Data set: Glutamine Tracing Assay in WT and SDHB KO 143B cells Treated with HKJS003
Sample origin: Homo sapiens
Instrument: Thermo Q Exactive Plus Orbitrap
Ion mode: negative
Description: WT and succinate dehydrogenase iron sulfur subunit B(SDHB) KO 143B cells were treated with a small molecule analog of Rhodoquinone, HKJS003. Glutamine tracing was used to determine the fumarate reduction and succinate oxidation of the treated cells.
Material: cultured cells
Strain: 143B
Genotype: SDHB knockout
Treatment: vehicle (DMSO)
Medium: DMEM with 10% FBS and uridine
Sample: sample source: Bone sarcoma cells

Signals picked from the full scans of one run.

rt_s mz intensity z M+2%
535 206.957 8.3e4 - -
535 103.998 7.8e4 - -
535 118.950 7.7e4 - -
535 206.163 6.9e4 - -
535 159.102 6.7e4 - -
535 281.039 6.2e4 - -
535 320.107 5.8e4 - -
535 125.023 5.3e4 - -
535 257.176 5.3e4 - -
537 138.047 1.5e5 - -
537 118.013 1.0e5 - -
537 306.052 9.7e4 - -
537 156.056 8.0e4 - -
537 99.044 7.7e4 - -
537 103.047 5.6e4 - -
538 217.083 7.8e4 - -
538 156.066 6.7e4 - -
538 90.970 5.6e4 - -
540 148.045 1.3e5 - -
540 199.133 1.0e5 - -
540 97.028 7.3e4 - -
540 133.065 6.7e4 - -
540 195.033 5.6e4 - -
541 134.061 3.4e5 - -
541 190.017 1.3e5 - -
541 229.012 1.1e5 - -
541 272.055 1.1e5 - -
541 233.078 8.7e4 - -
541 269.089 5.9e4 - -
542 259.023 1.5e5 - -
542 162.078 9.5e4 - -
542 91.039 8.2e4 - -
542 111.008 6.0e4 - -
542 260.024 5.7e4 - -
543 429.013 1.5e5 - -
543 430.010 5.4e4 - -
544 166.061 1.5e5 - -
544 393.095 1.0e5 - -
544 176.057 8.3e4 - -
544 159.030 7.6e4 - -
544 80.010 6.8e4 - -
544 217.073 6.4e4 - -
544 79.029 6.2e4 - -
544 811.123 6.1e4 - -
544 972.207 5.4e4 - -
545 131.083 3.7e5 - -
545 135.019 9.4e4 - -
545 141.030 6.5e4 - -
545 221.067 6.2e4 - -
547 129.018 3.5e5 - -
547 789.142 2.7e5 1 -
547 151.042 1.9e5 - -
547 192.017 1.7e5 - -
547 158.081 5.8e4 - -
547 115.050 5.7e4 - -
547 605.995 1.2e5 - -
548 76.038 2.7e5 - -
548 563.069 1.7e5 - -
548 120.028 1.4e5 - -
548 103.021 9.9e4 - -
548 154.050 9.2e4 - -
548 606.170 9.0e4 - -
548 107.052 8.7e4 - -
548 232.010 7.6e4 - -
548 151.039 6.0e4 - -
550 494.047 2.2e5 1 -
550 149.036 1.9e5 - -
550 158.924 1.3e5 - -
550 314.042 1.3e5 - -
550 257.116 8.0e4 - -
550 83.013 7.6e4 - -
550 253.084 6.8e4 - -
550 206.163 6.6e4 - -
550 264.100 6.5e4 - -
550 604.059 6.3e4 - -
550 632.070 1.1e5 - -
550 282.038 1.0e5 - -
550 605.606 7.9e4 - -
551 684.052 2.3e5 1 13
551 99.008 1.1e5 - -
551 151.520 1.0e5 - -
551 113.060 7.9e4 - -
551 617.060 5.8e4 - -
551 272.957 6.7e4 - -
552 614.137 3.2e5 1 -
552 323.029 2.4e5 - -
552 230.105 1.5e5 - -
552 142.040 1.4e5 - -
552 755.075 1.4e5 - -
552 607.128 1.3e5 - -
552 158.035 1.3e5 - -
552 273.038 1.3e5 - -
552 226.073 1.1e5 - -
552 255.100 1.1e5 - -
552 232.084 1.0e5 - -
552 242.105 1.0e5 - -
552 182.047 1.0e5 - -
552 223.074 1.0e5 - -
552 143.035 9.5e4 - -
552 115.029 9.1e4 - -
552 117.045 7.7e4 - -
552 252.100 7.7e4 - -
552 197.083 7.4e4 - -
552 119.072 6.9e4 - -
552 258.100 6.5e4 - -
552 281.116 5.9e4 - -
552 222.078 5.9e4 - -
552 656.076 5.8e4 - -
552 246.100 5.7e4 - -
552 93.000 5.5e4 - -
552 710.048 5.5e4 - -
553 613.141 1.2e5 - -
553 606.556 1.0e5 - -
553 377.034 8.3e4 - -
553 384.985 7.5e4 - -
553 644.031 6.6e4 1 -
553 617.559 5.4e4 - -
554 706.001 1.7e5 1 -
554 155.035 1.2e5 - -
554 467.151 1.1e5 1 -
554 169.051 1.1e5 - -
554 776.072 7.3e4 - -
555 509.198 1.9e5 1 -
555 811.123 6.8e4 - -
555 119.034 5.3e4 - -
556 481.167 3.9e5 1 -
556 495.183 3.4e5 1 -
557 133.065 6.7e4 - -
557 213.149 5.8e4 - -
557 357.000 5.8e4 - -
557 171.006 5.5e4 - -
557 269.916 1.5e5 1 -
558 398.956 2.5e5 - -
558 258.038 2.2e5 - -
558 346.894 1.1e5 - -
558 380.945 5.6e4 - -
560 399.010 3.3e5 1 -
560 246.968 1.9e5 - -
560 320.029 1.8e5 - -
560 182.963 1.1e5 - -
560 266.922 7.4e4 - -
560 94.992 7.3e4 - -
560 111.008 6.8e4 - -
560 315.013 5.8e4 - -
561 149.027 3.9e5 - -
561 328.937 2.5e5 - -
561 102.027 2.4e5 - -
561 152.034 1.2e5 - -
561 259.064 1.0e5 - -
561 324.946 7.3e4 - -
561 481.092 5.7e4 - -
561 287.129 5.4e4 - -
561 249.956 1.5e5 - -
561 445.123 1.0e5 1 -
561 476.075 8.3e4 - -
561 286.132 6.8e4 - -
561 373.899 5.9e4 - -
562 103.030 3.5e5 - -
562 74.992 1.3e5 - -
562 204.963 9.1e4 - -
562 172.012 8.5e4 - -
562 232.953 8.2e4 - -
562 308.072 6.4e4 1 -
564 177.077 3.7e5 - -
564 137.026 3.3e5 - -
564 213.089 2.7e5 - -
564 201.078 2.5e5 - -
564 233.078 2.3e5 - -
564 239.016 2.2e5 - -
564 166.061 2.1e5 - -
564 229.083 2.1e5 1 -
564 123.019 2.1e5 - -
564 94.003 2.1e5 - -
564 225.089 2.0e5 - -
564 191.057 1.9e5 - -
564 178.061 1.9e5 - -
564 257.115 1.7e5 - -
564 117.020 1.7e5 - -
564 176.046 1.6e5 - -
564 89.013 1.5e5 - -
564 211.073 1.4e5 - -
564 156.056 1.4e5 - -
564 164.082 1.4e5 - -
564 155.035 1.3e5 - -
564 213.078 1.3e5 - -
564 177.041 1.2e5 - -
564 124.039 1.2e5 - -
564 267.100 1.2e5 - -
564 185.046 1.1e5 - -
564 182.046 1.1e5 - -
564 149.035 1.1e5 - -
564 203.057 1.0e5 - -
564 172.051 1.0e5 - -
564 153.030 9.6e4 - -
564 201.089 8.7e4 - -
564 215.093 8.5e4 - -
564 172.070 8.2e4 - -
564 220.084 8.2e4 - -
564 188.093 7.7e4 - -
564 158.054 6.8e4 - -
564 231.027 6.8e4 - -
564 174.041 6.7e4 - -
564 164.115 6.4e4 - -
564 227.068 6.3e4 - -
564 153.066 6.3e4 - -
564 115.920 5.9e4 - -
564 221.068 5.9e4 - -
564 185.056 5.8e4 - -
564 281.116 5.7e4 - -
564 302.124 5.4e4 - -
565 134.894 3.0e5 - -
565 172.957 2.1e5 - -
565 171.040 1.1e5 - -
565 278.135 1.0e5 - -
565 169.097 1.0e5 - -
565 240.871 8.2e4 - -
565 90.970 7.5e4 - -
565 99.925 6.9e4 - -
565 281.139 6.6e4 - -
565 234.872 6.3e4 - -
565 328.059 5.8e4 - -
566 297.107 1.4e5 - -
566 238.870 6.1e4 - -
567 135.020 4.7e5 - -
567 195.905 2.6e5 - -
567 117.928 2.3e5 - -
567 219.062 2.3e5 - -
567 260.089 1.7e5 - -
567 96.976 1.3e5 - -
567 136.891 1.2e5 - -
567 114.933 1.1e5 - -
567 202.119 1.1e5 - -
567 129.031 1.1e5 - -
567 306.990 9.9e4 - -
567 193.035 8.7e4 - -
567 192.911 8.4e4 - -
567 80.010 7.3e4 - -
567 232.130 6.5e4 - -
567 143.915 6.4e4 - -
567 238.094 5.4e4 - -
568 272.884 2.1e5 - -
568 191.019 1.3e5 - -
568 236.988 8.3e4 - -
568 241.001 7.3e4 - -
570 268.916 2.6e5 - -
570 170.996 1.0e5 - -
570 252.924 8.1e4 - -
570 261.029 7.9e4 - -
570 132.040 7.9e4 - -
570 169.086 6.9e4 - -
570 373.102 6.6e4 - -
570 432.985 6.4e4 - -
570 234.914 5.8e4 - -
570 143.045 5.4e4 - -
570 274.872 2.5e5 - -
570 358.948 9.6e4 - -
570 541.188 7.8e4 - -
570 555.204 7.2e4 - -
570 459.031 6.5e4 - -
570 399.010 6.1e4 - -
571 93.008 4.3e5 - -
571 125.034 4.1e5 - -
571 94.003 3.6e5 - -
571 158.046 2.3e5 - -
571 182.996 2.2e5 - -
571 76.003 2.1e5 - -
571 160.062 1.9e5 - -
571 120.019 1.8e5 - -
571 138.030 1.7e5 - -
571 71.012 1.7e5 - -
571 115.014 1.5e5 - -
571 110.024 1.5e5 - -
571 108.056 1.5e5 - -
571 132.019 1.5e5 - -
571 98.035 1.4e5 - -
571 127.050 1.4e5 - -
571 126.030 1.4e5 - -
571 140.045 1.4e5 - -
571 159.030 1.3e5 - -
571 127.014 1.2e5 - -
571 84.019 9.3e4 - -
571 117.045 8.0e4 - -
571 141.030 7.6e4 - -
571 314.880 7.5e4 - -
571 155.045 7.4e4 - -
571 83.012 6.2e4 - -
571 139.014 5.9e4 - -
571 266.116 5.7e4 - -
571 223.074 9.8e4 - -
571 434.864 7.6e4 - -
571 454.839 7.1e4 - -
571 296.820 6.9e4 - -
571 356.862 6.1e4 - -
571 269.116 6.0e4 - -
573 326.989 4.1e5 1 -
573 228.089 2.3e5 - -
573 255.100 1.4e5 - -
573 534.805 1.2e5 - -
573 251.105 8.7e4 - -
573 227.105 8.0e4 - -
573 394.846 5.4e4 - -
573 287.995 1.1e5 - -
574 198.917 1.7e5 - -
574 265.148 1.1e5 - -
574 475.990 8.6e4 - -
574 323.042 5.8e4 - -
574 409.146 4.3e5 - -
575 437.177 2.8e5 - -
575 280.036 1.9e5 - -
575 316.869 1.9e5 - -
575 97.972 1.4e5 - -
575 415.846 1.3e5 - -
575 129.031 1.3e5 - -
575 298.859 1.2e5 - -
575 179.884 9.1e4 - -
575 510.860 8.7e4 - -
575 236.096 8.2e4 - -
575 96.955 7.1e4 - -
576 474.813 5.6e4 - -
577 480.982 3.6e5 1 -
577 610.800 2.5e5 - -
577 178.939 2.3e5 - -
577 488.878 2.1e5 - -
577 130.050 8.6e4 - -
577 144.110 8.5e4 - -
577 398.886 8.1e4 - -
577 232.902 7.7e4 - -
577 115.029 7.0e4 - -
577 241.012 6.1e4 - -
577 221.068 6.1e4 - -
577 404.053 5.6e4 - -
577 180.066 5.6e4 - -
577 454.977 5.3e4 - -
577 478.922 7.9e4 - -
577 514.825 5.8e4 - -
577 554.779 5.6e4 - -
578 131.083 4.0e5 - -
578 118.950 2.0e5 - -
578 275.022 2.0e5 1 -
578 242.990 2.0e5 - -
578 294.928 1.2e5 - -
578 73.019 1.2e5 - -
578 375.954 7.5e4 - -
578 288.131 6.6e4 - -
578 282.052 6.4e4 - -
578 416.851 5.4e4 - -
579 374.957 1.9e5 - -
579 586.854 9.4e4 - -
580 139.031 4.8e5 - -
580 279.035 4.5e5 - -
580 90.026 2.1e5 - -
580 222.057 1.8e5 - -
580 147.042 1.1e5 - -
580 277.028 8.7e4 - -
580 230.991 8.1e4 - -
580 336.062 7.9e4 - -
580 308.058 7.9e4 - -
580 513.823 7.9e4 - -
580 282.045 7.7e4 - -
580 380.945 7.7e4 - -
580 130.094 7.1e4 - -
580 378.013 5.9e4 - -
580 274.025 5.8e4 1 106
580 106.068 5.6e4 - -
580 447.818 5.4e4 - -
580 283.049 2.3e5 - -
580 376.952 8.7e4 - -
580 322.985 8.1e4 - -
581 319.037 4.6e5 1 -
581 96.963 2.0e5 - -
581 96.937 1.8e5 - -
581 74.998 1.8e5 - -
581 232.990 1.5e5 - -
581 281.042 1.3e5 - -
581 117.068 1.2e5 - -
581 278.032 1.2e5 - -
581 154.050 1.2e5 - -
581 472.934 8.9e4 1 43
581 278.039 8.8e4 - -
581 313.165 8.6e4 - -
581 140.975 7.8e4 - -
581 241.994 6.6e4 - -
581 240.983 5.7e4 - -
581 270.038 5.6e4 - -
581 237.980 5.5e4 - -
581 261.038 5.4e4 - -
581 322.826 5.4e4 - -
581 652.757 7.6e4 - -
583 71.012 3.6e5 - -
583 137.021 3.1e5 - -
583 238.977 1.8e5 - -
583 150.979 1.7e5 - -
583 235.004 1.4e5 - -
583 129.031 1.3e5 - -
583 72.992 1.3e5 - -
583 136.961 1.1e5 - -
584 412.882 3.3e5 - -
584 338.989 3.1e5 1 -
584 276.980 2.7e5 1 47
584 436.828 1.8e5 - -
